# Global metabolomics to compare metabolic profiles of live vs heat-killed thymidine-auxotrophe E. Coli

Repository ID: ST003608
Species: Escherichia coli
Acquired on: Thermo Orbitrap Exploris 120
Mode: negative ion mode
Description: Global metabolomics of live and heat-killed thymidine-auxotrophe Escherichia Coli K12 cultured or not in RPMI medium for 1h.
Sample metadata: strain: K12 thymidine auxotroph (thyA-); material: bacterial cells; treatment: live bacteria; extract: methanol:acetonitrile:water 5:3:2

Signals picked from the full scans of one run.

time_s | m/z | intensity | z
186 | 583.431 | 7.9e4 | -
186 | 420.153 | 3.7e5 | -
186 | 135.042 | 1.8e5 | -
186 | 717.424 | 1.3e5 | -
186 | 287.994 | 1.3e5 | -
186 | 546.240 | 1.0e5 | -
186 | 73.274 | 8.1e4 | -
187 | 661.376 | 2.0e5 | -
187 | 345.174 | 1.5e5 | -
187 | 439.284 | 9.9e4 | -
187 | 404.140 | 9.8e4 | -
187 | 285.083 | 8.1e4 | -
187 | 110.899 | 2.9e5 | -
187 | 686.485 | 2.4e5 | -
187 | 127.341 | 1.7e5 | -
187 | 513.303 | 1.5e5 | -
187 | 726.501 | 1.3e5 | -
187 | 87.009 | 1.2e5 | -
187 | 506.208 | 7.0e4 | -
188 | 66.010 | 2.5e5 | -
188 | 523.217 | 1.2e5 | -
188 | 91.567 | 7.2e4 | -
188 | 420.153 | 3.4e5 | -
188 | 689.567 | 3.1e5 | -
188 | 727.496 | 2.1e5 | 1
188 | 714.508 | 1.5e5 | -
188 | 774.482 | 1.4e5 | -
188 | 689.496 | 1.4e5 | -
188 | 419.169 | 1.3e5 | -
188 | 82.972 | 1.1e5 | -
188 | 146.035 | 8.9e4 | -
188 | 725.284 | 8.9e4 | -
188 | 685.481 | 6.4e5 | -
188 | 694.584 | 3.3e5 | -
188 | 298.157 | 1.4e5 | -
188 | 827.566 | 1.4e5 | -
188 | 565.245 | 1.2e5 | -
188 | 171.832 | 1.0e5 | -
188 | 434.168 | 5.6e4 | -
188 | 687.561 | 2.1e5 | -
